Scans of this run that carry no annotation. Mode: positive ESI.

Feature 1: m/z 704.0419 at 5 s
strong (>30%): 644.0093
medium (5-30%): 602.0262 645.0146

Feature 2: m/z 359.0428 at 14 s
strong (>30%): 199.9906 269.0483 301.0383 359.0429
medium (5-30%): 132.0027 146.0187 189.0613 204.0245 226.0059 243.0326 255.0331 257.0474 270.0515 315.0500

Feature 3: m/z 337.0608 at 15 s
strong (>30%): 132.0030 146.0184 203.0766 204.0239 279.0560 337.0615
medium (5-30%): 138.0520 175.0453 178.0084 217.0563 221.0504 233.0502 247.0639 261.0461

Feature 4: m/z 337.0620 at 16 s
strong (>30%): 132.0030 146.0183 203.0771 204.0245 279.0571 337.0624
medium (5-30%): 138.0514 175.0459 178.0085 217.0555 221.0507 233.0500 235.0672 261.0459

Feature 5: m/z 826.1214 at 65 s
strong (>30%): 622.0275
medium (5-30%): 188.0706 205.0970 623.0293
weak (<5%): 144.0803 146.0596 189.0729 206.0989 249.0632 624.0361 644.0119

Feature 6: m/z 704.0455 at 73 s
strong (>30%): 644.0118
medium (5-30%): 602.0178 645.0198
weak (<5%): 646.0178

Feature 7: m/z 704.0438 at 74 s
strong (>30%): 644.0103
medium (5-30%): 645.0109 646.0081
weak (<5%): 80.9464 602.0264

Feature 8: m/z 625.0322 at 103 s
strong (>30%): 622.0289
medium (5-30%): 540.0052 623.0309
weak (<5%): 331.9538 393.9707 413.9772 415.9734 455.9884 475.9938 477.9889 541.0072 558.0167

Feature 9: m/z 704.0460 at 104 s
strong (>30%): 644.0118
medium (5-30%): 602.0388 645.0129
weak (<5%): 622.0278

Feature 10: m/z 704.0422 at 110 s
strong (>30%): 644.0120
medium (5-30%): 602.0231 645.0151
weak (<5%): 84.9591

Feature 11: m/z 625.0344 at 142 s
strong (>30%): 622.0287
medium (5-30%): 540.0053 623.0320
weak (<5%): 331.9535 351.9602 393.9708 413.9788 415.9713 455.9872 475.9932 477.9892 541.0082 558.0173

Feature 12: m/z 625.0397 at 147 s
strong (>30%): 622.0286
medium (5-30%): 540.0061 623.0311
weak (<5%): 331.9531 393.9710 413.9756 415.9733 455.9882 475.9952 477.9892 541.0107 558.0166

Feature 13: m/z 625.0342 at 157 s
strong (>30%): 622.0289
medium (5-30%): 540.0067 623.0312
weak (<5%): 331.9529 351.9599 393.9688 413.9755 415.9724 455.9863 475.9928 477.9895 541.0106 558.0171

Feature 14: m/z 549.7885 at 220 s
strong (>30%): 110.0712 159.0921 296.1514
medium (5-30%): 111.0742 175.1180 195.0850 246.1068 270.1086 271.1777 306.1227 307.1215 316.1309 324.1458 549.7872

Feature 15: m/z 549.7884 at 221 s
strong (>30%): 110.0711 159.0924 296.1501
medium (5-30%): 111.0735 160.0909 165.0768 170.0570 175.1190 246.1117 288.1194 324.1445 325.1474 357.1416 549.7874

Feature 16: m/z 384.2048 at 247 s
strong (>30%): 384.2043
medium (5-30%): 193.0775 219.1548 295.1950

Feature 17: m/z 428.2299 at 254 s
strong (>30%): 428.2289
medium (5-30%): 133.0849 233.0689
weak (<5%): 205.1311 425.2168

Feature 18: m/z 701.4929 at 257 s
strong (>30%): 701.4929
medium (5-30%): 644.0120

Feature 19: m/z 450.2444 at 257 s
strong (>30%): 450.2421
weak (<5%): 133.0889

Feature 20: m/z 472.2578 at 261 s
strong (>30%): 472.2568
medium (5-30%): 89.0593 469.2487
weak (<5%): 290.2080

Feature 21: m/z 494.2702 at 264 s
strong (>30%): 494.2676
medium (5-30%): 87.0435 133.0911 164.9181 332.2227 492.2988

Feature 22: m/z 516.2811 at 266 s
strong (>30%): 516.2820
weak (<5%): 513.2790 513.7693

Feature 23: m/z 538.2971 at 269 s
strong (>30%): 538.2949
medium (5-30%): 535.2922
weak (<5%): 144.0773

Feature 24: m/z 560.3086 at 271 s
strong (>30%): 560.3102
medium (5-30%): 387.2173
weak (<5%): 199.0216 204.9584

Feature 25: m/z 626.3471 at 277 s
strong (>30%): 623.0325
medium (5-30%): 541.0087 624.0325 626.3439
weak (<5%): 332.9547 394.9709 475.9896 476.9992 477.9914 478.9885 540.0043 542.0148 559.0232 622.0333

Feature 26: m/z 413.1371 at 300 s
strong (>30%): 142.9377
medium (5-30%): 144.9348 253.1932
weak (<5%): 145.0999 159.1126 175.1483 183.1152 295.1949 384.2549

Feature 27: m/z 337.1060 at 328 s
strong (>30%): 105.0692 335.1969
medium (5-30%): 106.0735 139.0762 229.1194 231.1353 243.1315
weak (<5%): 103.0580

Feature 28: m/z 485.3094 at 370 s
strong (>30%): 485.3070
medium (5-30%): 483.2894

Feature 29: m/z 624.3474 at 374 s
strong (>30%): 622.0286
medium (5-30%): 477.9907 540.0060
weak (<5%): 255.2100 289.9434 331.9540 351.9600 393.9707 413.9773 415.9727 455.9869 475.9932 541.0103 558.0169

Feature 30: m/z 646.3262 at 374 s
strong (>30%): 469.2930
medium (5-30%): 451.2813 470.2985 644.0026 646.3234

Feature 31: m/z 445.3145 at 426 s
strong (>30%): 445.3142
weak (<5%): 95.0860

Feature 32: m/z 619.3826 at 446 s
strong (>30%): 477.9892 540.0056 558.0150
medium (5-30%): 269.9362 329.9557 331.9528 351.9597 393.9692 413.9779 415.9711 455.9888 457.9869 475.9934 541.0074

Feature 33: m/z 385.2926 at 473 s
strong (>30%): 385.2915
medium (5-30%): 297.2801 324.3285 325.3305
weak (<5%): 355.2161

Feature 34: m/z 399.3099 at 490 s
strong (>30%): 399.3062
medium (5-30%): 283.2621 311.2933 312.2964
weak (<5%): 121.1031

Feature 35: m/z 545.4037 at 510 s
strong (>30%): 545.4036
medium (5-30%): 80.9473

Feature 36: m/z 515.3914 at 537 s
strong (>30%): 515.3929
medium (5-30%): 513.3477
weak (<5%): 184.8898

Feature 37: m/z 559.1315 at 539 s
strong (>30%): 559.1315
weak (<5%): 225.0607

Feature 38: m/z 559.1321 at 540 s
strong (>30%): 559.1296
weak (<5%): 295.1734

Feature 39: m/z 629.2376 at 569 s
strong (>30%): 331.1031
medium (5-30%): 181.0849 184.8873 242.8446 332.1053 343.1035
weak (<5%): 121.0125 213.1152 333.1071 344.1077

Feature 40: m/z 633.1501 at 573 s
strong (>30%): 633.1511
weak (<5%): 184.8871 223.0598 224.0637 225.0587 268.9984 287.0168 301.0627 355.0704 356.0726 357.0699 358.0702 359.0657 631.4801

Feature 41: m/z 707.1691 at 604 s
strong (>30%): 707.1691
weak (<5%): 223.0631 224.0643 266.9988 283.0457 285.0044 299.0612 343.0144 355.0710 356.0697 357.0667 358.0708 361.0289 431.0846

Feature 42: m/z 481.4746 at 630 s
strong (>30%): 226.2169 282.2802
medium (5-30%): 80.9477 184.8886 225.2321 227.2196 243.2434 254.2500 281.2938 283.2827 299.3018
weak (<5%): 123.0424 244.2515 311.1172

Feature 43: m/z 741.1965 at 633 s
strong (>30%): 149.0442 239.0934 281.0497 299.0613 359.0281 415.0360
medium (5-30%): 147.0654 167.0556 221.0840 225.0433 300.0618 341.0180 355.0704 429.0892

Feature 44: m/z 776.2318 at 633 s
strong (>30%): 223.0649 299.0624 355.0693 356.0708 359.0300 371.1010
medium (5-30%): 149.0443 266.9996 281.0532 285.0089 300.0637 341.0182 357.0710 429.0898

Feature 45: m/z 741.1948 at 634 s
strong (>30%): 281.0525 299.0607 359.0295
medium (5-30%): 147.0632 149.0467 167.0544 221.0835 225.0448 239.0968 282.0519 300.0623 341.0185 344.9754 415.0391

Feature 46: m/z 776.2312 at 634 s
strong (>30%): 223.0645 299.0631 355.0704 356.0687 359.0289 371.0997
medium (5-30%): 225.0429 267.0002 281.0508 285.0094 300.0698 341.0192 357.0700 429.0916

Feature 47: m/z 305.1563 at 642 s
strong (>30%): 305.1578
medium (5-30%): 80.9473
weak (<5%): 217.0481

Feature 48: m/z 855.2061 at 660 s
strong (>30%): 855.2079
medium (5-30%): 223.0629 224.0654 281.0482 285.0065 299.0619 355.0703 356.0740 357.0681 359.0248 360.0327 371.1030 372.1007 431.0823

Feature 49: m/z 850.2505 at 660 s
strong (>30%): 355.0704 356.0702 371.1017
medium (5-30%): 223.0637 281.0510 285.0085 299.0617 341.0195 357.0684 359.0294 360.0325 372.1005 373.0967 429.0896

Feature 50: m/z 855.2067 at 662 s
strong (>30%): 855.2053
medium (5-30%): 223.0648 281.0495 285.0096 299.0615 300.0616 301.0561 341.0200 355.0699 356.0711 357.0690 359.0295 361.0253 371.1021

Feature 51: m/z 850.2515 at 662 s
strong (>30%): 355.0697 356.0717 371.0996
medium (5-30%): 223.0637 281.0521 285.0096 297.0829 299.0630 300.0626 341.0197 357.0650 359.0282 372.0997 429.0909

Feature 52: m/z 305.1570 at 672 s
strong (>30%): 305.1563
medium (5-30%): 80.9468 303.1401

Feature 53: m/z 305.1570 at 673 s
strong (>30%): 305.1565
medium (5-30%): 80.9476 303.1397
weak (<5%): 249.1122

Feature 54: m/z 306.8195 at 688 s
strong (>30%): 305.1587
medium (5-30%): 80.9477 82.9438

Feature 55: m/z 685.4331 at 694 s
strong (>30%): 685.4366
medium (5-30%): 80.9478 123.0418 169.0445 181.0807 184.8863 209.0824 255.1189 267.1205 295.1493 569.3890 627.5632 683.4272 683.5510

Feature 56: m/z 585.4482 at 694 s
strong (>30%): 585.4501
medium (5-30%): 80.9492 123.0413 137.0584 197.0776 209.0755 529.3804
weak (<5%): 124.0874 181.0810 216.9294 297.1274 337.1588 582.3503 583.4941

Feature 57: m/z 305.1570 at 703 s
strong (>30%): 305.1583
medium (5-30%): 80.9467 138.9085 167.9894 303.1396

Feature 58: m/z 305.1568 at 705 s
strong (>30%): 305.1564
medium (5-30%): 80.9483 212.2384 303.1407

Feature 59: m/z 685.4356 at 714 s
strong (>30%): 685.4357

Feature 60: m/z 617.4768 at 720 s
strong (>30%): 559.5174 560.5179 615.5761
medium (5-30%): 255.1195 455.9883 475.9889 477.9835 540.0079 558.0142
weak (<5%): 80.9477 193.0828 197.0809 209.0786 561.5273

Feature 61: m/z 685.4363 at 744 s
strong (>30%): 685.4340
medium (5-30%): 137.0587 195.0973 683.4317 683.6302
weak (<5%): 64.9785 158.9657 179.1051 181.0816 209.0746 216.9236 309.1384 683.3497 683.5249

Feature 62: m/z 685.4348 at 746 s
strong (>30%): 685.4349
medium (5-30%): 123.0408 226.9543 683.4216 683.6282
weak (<5%): 107.9671 181.0825 197.0784 209.0774 235.0935 255.1191

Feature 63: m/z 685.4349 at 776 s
strong (>30%): 685.4351
medium (5-30%): 123.0408 158.9657 181.0802 197.0787 216.9217 226.9505 295.1511 323.1450 683.4425

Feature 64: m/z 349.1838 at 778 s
strong (>30%): 349.1810
medium (5-30%): 221.1129 291.1560 293.1380 347.1646
weak (<5%): 181.0817 277.1355 289.1104

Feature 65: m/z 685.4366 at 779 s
strong (>30%): 685.4374
medium (5-30%): 123.0416 132.9839 158.9653 216.9201 221.1185 226.9498 457.2202 493.2870 683.4296 683.5582
weak (<5%): 107.9667 271.0943 307.1549

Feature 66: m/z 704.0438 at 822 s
strong (>30%): 644.0099
medium (5-30%): 602.0314 645.0116

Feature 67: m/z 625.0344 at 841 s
strong (>30%): 622.0290
medium (5-30%): 540.0055 623.0326
weak (<5%): 331.9546 351.9599 393.9716 413.9773 415.9740 455.9879 475.9935 477.9899 541.0103 558.0170

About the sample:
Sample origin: Homo sapiens
Mass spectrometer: maXis
Preparation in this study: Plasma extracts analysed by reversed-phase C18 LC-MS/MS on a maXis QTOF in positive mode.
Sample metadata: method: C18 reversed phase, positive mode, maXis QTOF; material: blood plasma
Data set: ONR - Human-Plasma - QTOF
